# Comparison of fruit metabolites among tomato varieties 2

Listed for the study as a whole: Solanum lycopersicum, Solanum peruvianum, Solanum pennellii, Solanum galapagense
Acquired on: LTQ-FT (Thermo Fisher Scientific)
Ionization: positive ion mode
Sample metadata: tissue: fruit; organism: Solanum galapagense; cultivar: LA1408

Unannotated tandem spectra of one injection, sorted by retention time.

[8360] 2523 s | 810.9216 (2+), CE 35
dominant, over 50%: [679.780	680.483	736.318	736.942]
major, 20 to 50%: [722.637	787.984	1164.509	1165.538]
minor, 5 to 20%: [793.127	1065.432]

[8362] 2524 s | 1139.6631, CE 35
dominant, over 50%: [1081.515]
major, 20 to 50%: [1121.562]
trace, up to 5%: [1010.510	1053.513]

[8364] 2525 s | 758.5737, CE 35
dominant, over 50%: [478.247	496.228	502.448]
major, 20 to 50%: [573.306]
minor, 5 to 20%: [561.385	599.395	641.558	739.483]
trace, up to 5%: [520.048]

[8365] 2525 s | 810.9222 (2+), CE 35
dominant, over 50%: [679.844	736.291	736.990]
major, 20 to 50%: [666.109	680.532	1164.482]
minor, 5 to 20%: [787.837	788.533	793.639	1165.500]

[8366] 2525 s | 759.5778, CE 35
dominant, over 50%: [478.570	502.380	503.354]
major, 20 to 50%: [479.387	496.557	505.321	694.864	742.724]
minor, 5 to 20%: [576.802	679.441]

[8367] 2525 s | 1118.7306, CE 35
dominant, over 50%: [843.103	1091.708]
major, 20 to 50%: [449.412	601.511	608.527	761.314	822.668	862.242	993.167	1031.634]

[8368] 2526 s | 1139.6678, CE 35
dominant, over 50%: [1081.564]
major, 20 to 50%: [1121.549]
trace, up to 5%: [1010.484	1082.554]

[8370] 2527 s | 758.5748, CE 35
dominant, over 50%: [496.403	502.477	573.316]
major, 20 to 50%: [616.352]
minor, 5 to 20%: [443.356	520.116	575.690	608.121	740.362]

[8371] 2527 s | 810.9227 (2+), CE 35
dominant, over 50%: [736.545]
major, 20 to 50%: [679.835	680.572	788.038]
minor, 5 to 20%: [666.118	722.530	737.450	793.081	1065.400	1164.489]

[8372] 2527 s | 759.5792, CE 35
dominant, over 50%: [479.373	496.487	502.234	737.621]
major, 20 to 50%: [427.372	573.401	685.300	703.185	741.238]
minor, 5 to 20%: [723.315]

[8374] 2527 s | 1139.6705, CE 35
dominant, over 50%: [1081.572]
major, 20 to 50%: [1121.598]
trace, up to 5%: [1010.640	1053.510	1082.559]

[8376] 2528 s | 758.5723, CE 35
dominant, over 50%: [478.355	496.258	502.420]
major, 20 to 50%: [520.157	573.223	740.496]
minor, 5 to 20%: [468.292	722.369]

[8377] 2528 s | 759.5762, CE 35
dominant, over 50%: [478.344	496.376	502.248]
major, 20 to 50%: [400.386	497.389	503.504	576.534	678.116	741.449]
minor, 5 to 20%: [575.749]

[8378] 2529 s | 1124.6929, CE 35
dominant, over 50%: [1065.648	1066.589]
major, 20 to 50%: [1106.590]
minor, 5 to 20%: [994.496	995.578	1105.654]
trace, up to 5%: [1038.622	1067.636	1096.616]

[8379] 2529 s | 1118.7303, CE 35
dominant, over 50%: [1083.597	1100.319]
major, 20 to 50%: [418.978	445.236	545.379	761.211	763.297	986.582	1061.538]

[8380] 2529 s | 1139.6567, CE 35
dominant, over 50%: [1081.599	1082.586]
major, 20 to 50%: [1121.573	1122.592]
trace, up to 5%: [1010.581	1011.580	1054.507]

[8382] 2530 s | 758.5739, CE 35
dominant, over 50%: [502.551]
major, 20 to 50%: [501.293	520.713	533.770	628.817]
minor, 5 to 20%: [327.269	496.029	551.156	575.740	617.646]

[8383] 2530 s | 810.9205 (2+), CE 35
dominant, over 50%: [680.112	736.574]
minor, 5 to 20%: [666.020	722.345	723.004	737.429	788.073	1164.514	1165.447	1221.516]

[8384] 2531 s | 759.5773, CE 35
dominant, over 50%: [497.578	502.034	503.443]
major, 20 to 50%: [478.364	504.996	520.554	574.734	583.342	610.414	741.531]

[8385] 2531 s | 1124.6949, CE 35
dominant, over 50%: [1065.754	1066.613]
major, 20 to 50%: [1106.648]
minor, 5 to 20%: [995.602	1105.667]
trace, up to 5%: [994.611	1038.577	1067.714	1096.623]

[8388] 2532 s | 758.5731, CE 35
dominant, over 50%: [478.425	502.432	575.727]
major, 20 to 50%: [496.587	522.101	632.585]
minor, 5 to 20%: [356.367	359.242	419.392	617.952]

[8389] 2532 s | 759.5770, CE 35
dominant, over 50%: [496.462	502.485]
major, 20 to 50%: [478.435	479.396	503.411]
minor, 5 to 20%: [421.810	497.354	520.199	575.538	587.413]

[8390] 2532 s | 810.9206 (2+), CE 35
dominant, over 50%: [679.809	736.328	737.047]
major, 20 to 50%: [666.011	680.452	788.120	1164.530]
minor, 5 to 20%: [722.536	1065.437	1165.545]

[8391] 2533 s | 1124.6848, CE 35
dominant, over 50%: [1065.655	1066.608]
major, 20 to 50%: [1106.628]
minor, 5 to 20%: [995.598	1105.650]
trace, up to 5%: [994.601	1038.674	1096.596]

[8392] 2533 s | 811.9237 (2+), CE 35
dominant, over 50%: [737.449]
major, 20 to 50%: [680.360	681.044	736.622	788.995]
minor, 5 to 20%: [666.758	723.225	794.155	1165.616	1166.551]

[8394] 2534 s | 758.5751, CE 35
dominant, over 50%: [478.335	496.189	502.347]
major, 20 to 50%: [480.517	520.321]
minor, 5 to 20%: [573.410	576.594	628.676	632.504	740.301]

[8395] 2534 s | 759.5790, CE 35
dominant, over 50%: [502.371]
major, 20 to 50%: [478.654	496.543	503.318]
minor, 5 to 20%: [520.286	547.192	575.865	667.784	684.651	741.222]

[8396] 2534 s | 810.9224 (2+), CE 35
dominant, over 50%: [680.031	736.578]
minor, 5 to 20%: [666.045	722.622	727.883	737.397	788.039	1065.419	1164.527	1165.522]

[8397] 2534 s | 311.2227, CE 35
dominant, over 50%: [246.090	284.092]
major, 20 to 50%: [203.977	247.071	248.113	270.075	283.050]
minor, 5 to 20%: [205.012	245.203	269.036]

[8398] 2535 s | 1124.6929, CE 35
dominant, over 50%: [1066.612]
major, 20 to 50%: [1065.640	1106.653]
minor, 5 to 20%: [995.577	1105.753]
trace, up to 5%: [994.573	1038.497	1067.577	1096.602]

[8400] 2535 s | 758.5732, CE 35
dominant, over 50%: [496.379]
major, 20 to 50%: [502.243]
minor, 5 to 20%: [422.350	478.346	575.670]
trace, up to 5%: [386.475]

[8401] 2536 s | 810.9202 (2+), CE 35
dominant, over 50%: [736.545]
major, 20 to 50%: [679.812	680.470]
minor, 5 to 20%: [722.572	737.448	787.801	788.527	793.194	1164.455	1165.565]

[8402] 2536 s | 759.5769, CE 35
dominant, over 50%: [478.366	479.352	496.393	502.505	503.482]
major, 20 to 50%: [349.226	497.234	588.350	741.112	741.805]

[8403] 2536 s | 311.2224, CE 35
dominant, over 50%: [246.054	282.918	283.974]
major, 20 to 50%: [204.052	247.115	248.083	270.001]
minor, 5 to 20%: [205.977	245.191	268.921]

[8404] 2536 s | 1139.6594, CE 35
dominant, over 50%: [1081.567]
major, 20 to 50%: [1121.625]
trace, up to 5%: [1010.508	1053.507	1082.615]

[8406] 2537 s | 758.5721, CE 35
dominant, over 50%: [496.444	502.337]
major, 20 to 50%: [478.432]
minor, 5 to 20%: [572.747	575.708	617.578	660.265	705.443	712.087]

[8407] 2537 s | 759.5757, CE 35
dominant, over 50%: [496.410	497.419]
major, 20 to 50%: [221.196	478.490	502.387	503.321	565.315	741.402]
minor, 5 to 20%: [340.179	521.140]

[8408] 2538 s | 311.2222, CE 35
dominant, over 50%: [246.114	284.115]
major, 20 to 50%: [203.991	247.103	248.087	270.094	283.130]
minor, 5 to 20%: [206.096	245.065	293.250]

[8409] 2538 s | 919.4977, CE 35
dominant, over 50%: [786.500	875.170	901.520]
major, 20 to 50%: [433.246	531.638	738.253	823.532	902.182]
minor, 5 to 20%: [372.878	641.491]

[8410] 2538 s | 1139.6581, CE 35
dominant, over 50%: [1081.542]
major, 20 to 50%: [1121.542]
trace, up to 5%: [1010.467	1111.515]

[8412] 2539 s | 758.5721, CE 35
dominant, over 50%: [502.232]
major, 20 to 50%: [432.376	478.416	496.493	573.490]
minor, 5 to 20%: [419.455	491.254	520.399	588.184	739.775]

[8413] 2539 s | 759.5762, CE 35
dominant, over 50%: [478.441	496.531]
major, 20 to 50%: [453.277	495.888	497.465	502.274	503.505	533.513	619.149	741.165]

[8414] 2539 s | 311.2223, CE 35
dominant, over 50%: [246.073	284.073]
major, 20 to 50%: [203.972	247.063	248.073	269.945	283.047]
minor, 5 to 20%: [177.109	245.096	268.954]

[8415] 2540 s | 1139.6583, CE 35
dominant, over 50%: [1081.541]
major, 20 to 50%: [1121.544]
trace, up to 5%: [1010.498]

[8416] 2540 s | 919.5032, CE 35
dominant, over 50%: [432.233	624.308	705.507	900.511	902.592]
major, 20 to 50%: [553.917	755.643	759.609	881.671	901.876]

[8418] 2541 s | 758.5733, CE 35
dominant, over 50%: [496.286	502.468]
major, 20 to 50%: [478.520	617.355	702.264	730.750]
minor, 5 to 20%: [480.761	504.089	525.585	660.447]

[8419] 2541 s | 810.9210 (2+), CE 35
dominant, over 50%: [680.034	736.305	736.958]
major, 20 to 50%: [722.560	788.039	1164.526]
minor, 5 to 20%: [665.826	793.073	1065.500	1165.570]

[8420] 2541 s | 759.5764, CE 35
dominant, over 50%: [478.450	496.248]
major, 20 to 50%: [502.384	503.443	705.895	740.980]
minor, 5 to 20%: [286.216	367.038	553.485	727.418]

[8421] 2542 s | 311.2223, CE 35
dominant, over 50%: [246.078	284.114]
major, 20 to 50%: [203.947	247.069	248.081	269.993	283.077]
minor, 5 to 20%: [205.942	245.050	268.902]

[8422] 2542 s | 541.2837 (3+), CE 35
dominant, over 50%: [736.519]
minor, 5 to 20%: [491.413	509.752	525.756]
trace, up to 5%: [498.008	582.965]

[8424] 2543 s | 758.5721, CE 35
dominant, over 50%: [496.510	502.469]
major, 20 to 50%: [478.513]
minor, 5 to 20%: [249.115	358.435	492.897	520.252	573.389	589.037	617.662]

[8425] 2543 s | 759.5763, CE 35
dominant, over 50%: [369.725	478.470	496.072	496.705	497.359	502.536]
major, 20 to 50%: [479.343	571.282	630.651	721.345]

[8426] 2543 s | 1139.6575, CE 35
dominant, over 50%: [1081.539]
major, 20 to 50%: [1121.551]
trace, up to 5%: [1010.581	1053.591	1111.569]

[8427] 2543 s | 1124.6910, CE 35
dominant, over 50%: [1066.617]
major, 20 to 50%: [1065.642	1106.605]
minor, 5 to 20%: [995.614	1105.677]
trace, up to 5%: [994.592	1038.546	1067.661	1096.657]

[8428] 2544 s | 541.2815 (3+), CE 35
dominant, over 50%: [736.553]
minor, 5 to 20%: [491.329	509.662	525.541]
trace, up to 5%: [497.891	680.077]

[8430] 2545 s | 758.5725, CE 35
dominant, over 50%: [502.066]
major, 20 to 50%: [496.254]
minor, 5 to 20%: [478.286	575.611]
trace, up to 5%: [336.901	341.236	398.197	502.791	573.602	599.557]

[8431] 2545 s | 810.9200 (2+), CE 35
dominant, over 50%: [736.553]
major, 20 to 50%: [680.079]
minor, 5 to 20%: [666.078	722.600	737.475	787.827	788.649	1065.408	1164.480	1165.549]

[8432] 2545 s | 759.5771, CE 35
dominant, over 50%: [502.377]
major, 20 to 50%: [478.515	479.357	496.388]
minor, 5 to 20%: [236.071	398.412	430.110	497.211	503.389	660.093]

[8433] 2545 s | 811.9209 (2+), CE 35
dominant, over 50%: [680.928	736.854	737.550]
major, 20 to 50%: [680.206	788.933]
minor, 5 to 20%: [666.747	723.300	794.167	1165.551	1166.592]

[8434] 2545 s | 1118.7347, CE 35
dominant, over 50%: [420.282	503.286	669.526]
major, 20 to 50%: [430.396	496.694	972.983]

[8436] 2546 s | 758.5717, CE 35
dominant, over 50%: [478.215	496.421	502.248]
major, 20 to 50%: [410.017	739.462]
minor, 5 to 20%: [443.458	465.337	616.071	656.594	659.607]

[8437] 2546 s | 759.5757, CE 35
dominant, over 50%: [478.395	502.228	503.276]
major, 20 to 50%: [345.661	479.444	496.432	497.421	575.345]
minor, 5 to 20%: [291.070	453.230]

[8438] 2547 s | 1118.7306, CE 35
dominant, over 50%: [422.185	910.265	933.087	978.038	1059.418]

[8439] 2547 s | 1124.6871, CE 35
dominant, over 50%: [1065.583	1066.606]
major, 20 to 50%: [1106.615]
minor, 5 to 20%: [994.629	995.595	1105.645]
trace, up to 5%: [1038.633	1067.590	1096.648]

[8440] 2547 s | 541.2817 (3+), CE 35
dominant, over 50%: [736.512]
minor, 5 to 20%: [491.383	509.742	525.598	680.049]
trace, up to 5%: [497.871]

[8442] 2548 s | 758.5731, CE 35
dominant, over 50%: [478.473	496.241	502.160]
minor, 5 to 20%: [439.427	534.482	573.518	616.481	740.592]

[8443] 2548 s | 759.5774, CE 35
dominant, over 50%: [478.325	496.280	497.490	502.341	503.450]
major, 20 to 50%: [692.344]
minor, 5 to 20%: [576.608	618.523	733.482	741.558]

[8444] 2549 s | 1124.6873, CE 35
dominant, over 50%: [1066.615]
major, 20 to 50%: [1065.771	1106.613]
minor, 5 to 20%: [995.553	1096.571	1105.704]
trace, up to 5%: [994.559	1038.671]

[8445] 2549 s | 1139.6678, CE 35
dominant, over 50%: [1081.517]
major, 20 to 50%: [1121.572]
trace, up to 5%: [1010.560	1082.620]

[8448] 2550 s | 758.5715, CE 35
dominant, over 50%: [496.371	502.426]
major, 20 to 50%: [478.478]
minor, 5 to 20%: [350.282	575.171]
trace, up to 5%: [534.512	611.406]

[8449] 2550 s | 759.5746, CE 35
dominant, over 50%: [478.529	496.076	497.321	503.394]
major, 20 to 50%: [502.233	561.545	576.325	716.984]
minor, 5 to 20%: [521.069	575.365]

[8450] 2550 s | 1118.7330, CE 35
dominant, over 50%: [610.482]
major, 20 to 50%: [609.412	651.378	1100.983]
minor, 5 to 20%: [601.585	881.307	910.222]

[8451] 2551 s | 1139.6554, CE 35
dominant, over 50%: [1081.555]
major, 20 to 50%: [1121.609]
minor, 5 to 20%: [1010.487]
trace, up to 5%: [1111.567]

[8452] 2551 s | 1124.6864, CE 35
dominant, over 50%: [1066.588]
major, 20 to 50%: [1065.714	1106.640]
minor, 5 to 20%: [995.711	1105.967]
trace, up to 5%: [1038.661	1096.574]

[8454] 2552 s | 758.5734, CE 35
dominant, over 50%: [478.653	496.260]
major, 20 to 50%: [502.407	573.513	740.423]
minor, 5 to 20%: [343.202	479.556	522.498	617.498]
trace, up to 5%: [705.120]

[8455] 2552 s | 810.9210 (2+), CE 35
dominant, over 50%: [679.819	736.321	736.973]
major, 20 to 50%: [666.046	680.436	787.886	793.274	1164.557]
minor, 5 to 20%: [788.543	1221.475]

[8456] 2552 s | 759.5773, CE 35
dominant, over 50%: [478.365	479.192	496.235	502.483]
major, 20 to 50%: [290.902	503.415	740.874]
minor, 5 to 20%: [520.734	584.181	660.796]

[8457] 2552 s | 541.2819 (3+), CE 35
dominant, over 50%: [736.299	736.901]
major, 20 to 50%: [491.309]
minor, 5 to 20%: [509.732	525.696	679.848]
trace, up to 5%: [497.701	582.637	680.520]

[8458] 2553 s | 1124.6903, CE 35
dominant, over 50%: [1066.594]
major, 20 to 50%: [1106.642]
minor, 5 to 20%: [995.687	1065.793]
trace, up to 5%: [1038.480	1067.685	1096.605	1106.033]

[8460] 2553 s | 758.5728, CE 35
dominant, over 50%: [496.229	502.349]
major, 20 to 50%: [478.468	520.443	540.659	700.209	726.579]
minor, 5 to 20%: [355.070	573.381	607.293]

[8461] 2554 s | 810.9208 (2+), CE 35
dominant, over 50%: [736.541]
major, 20 to 50%: [680.064]
minor, 5 to 20%: [666.491	722.546	737.398	788.098	793.224	1164.451	1165.532	1221.522]

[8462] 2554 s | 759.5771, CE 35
dominant, over 50%: [478.499	496.261	502.353]
major, 20 to 50%: [503.433	574.726	576.597	588.803	606.571	741.513]
minor, 5 to 20%: [535.272]

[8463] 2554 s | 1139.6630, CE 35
dominant, over 50%: [1081.562]
major, 20 to 50%: [1121.575]
trace, up to 5%: [1010.428	1053.672]

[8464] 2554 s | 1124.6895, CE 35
dominant, over 50%: [1065.626	1066.612]
major, 20 to 50%: [1106.643]
minor, 5 to 20%: [995.578	1105.731]
trace, up to 5%: [994.556	1038.667	1096.639]

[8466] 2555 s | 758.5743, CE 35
dominant, over 50%: [478.424	502.502	671.189]
major, 20 to 50%: [306.378	330.322	496.713	573.615	575.811]
minor, 5 to 20%: [504.344	629.361]

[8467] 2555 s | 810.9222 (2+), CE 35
dominant, over 50%: [680.061	736.408	737.073]
major, 20 to 50%: [666.098	722.641	788.152	1164.504]
minor, 5 to 20%: [1065.396	1165.541	1221.440]

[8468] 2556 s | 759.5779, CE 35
dominant, over 50%: [478.328	497.381	618.578]
major, 20 to 50%: [435.256	479.359	496.398	502.207	503.472	559.823	617.323]

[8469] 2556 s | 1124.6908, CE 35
dominant, over 50%: [1066.618]
major, 20 to 50%: [1106.516]
minor, 5 to 20%: [995.550	1065.746]
trace, up to 5%: [1067.519	1096.649]

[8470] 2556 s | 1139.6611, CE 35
dominant, over 50%: [1081.538]
major, 20 to 50%: [1121.595]
trace, up to 5%: [1010.495]

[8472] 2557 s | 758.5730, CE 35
dominant, over 50%: [478.510	496.401	502.435]
major, 20 to 50%: [575.303]
minor, 5 to 20%: [361.218	444.253	535.436	573.641	575.952]
trace, up to 5%: [617.998]

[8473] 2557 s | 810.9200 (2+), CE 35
dominant, over 50%: [680.019	736.555]
minor, 5 to 20%: [666.081	722.427	737.451	788.083	793.554	1065.500	1164.512	1165.582]

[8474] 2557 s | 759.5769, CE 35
dominant, over 50%: [478.429	496.391	502.378]
major, 20 to 50%: [497.139	503.429	579.671]
minor, 5 to 20%: [473.809	533.455	576.167	587.764]

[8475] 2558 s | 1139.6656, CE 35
dominant, over 50%: [1081.606]
major, 20 to 50%: [1121.587]
trace, up to 5%: [1010.491]

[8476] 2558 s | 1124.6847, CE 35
dominant, over 50%: [1065.619	1066.579]
major, 20 to 50%: [1106.591]
minor, 5 to 20%: [994.557	995.603	1105.628]
trace, up to 5%: [1038.641	1096.703]

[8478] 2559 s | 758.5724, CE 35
dominant, over 50%: [478.464	496.389	502.193	617.563]
major, 20 to 50%: [575.646	595.655	740.141	745.175]
minor, 5 to 20%: [419.403	573.706]

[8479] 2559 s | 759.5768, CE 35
dominant, over 50%: [478.266	496.331	503.481]
major, 20 to 50%: [497.350	502.286	515.264	561.165]
minor, 5 to 20%: [389.012	417.052	727.357]

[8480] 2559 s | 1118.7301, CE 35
dominant, over 50%: [574.495	609.323	610.174	619.425	746.649	874.565]
major, 20 to 50%: [663.266	722.078	833.171	1052.191]

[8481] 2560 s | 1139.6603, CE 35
dominant, over 50%: [1081.557]
major, 20 to 50%: [1121.544]
trace, up to 5%: [1010.443	1053.549	1082.615]

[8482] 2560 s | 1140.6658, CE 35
dominant, over 50%: [1081.576	1082.553]
major, 20 to 50%: [1122.599]
minor, 5 to 20%: [1121.572]
trace, up to 5%: [1011.578	1054.602	1112.655]

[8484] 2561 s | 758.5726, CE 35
dominant, over 50%: [338.312	478.481	502.482	575.360	632.509]
major, 20 to 50%: [444.203	520.227	616.292]
minor, 5 to 20%: [496.371	617.725]
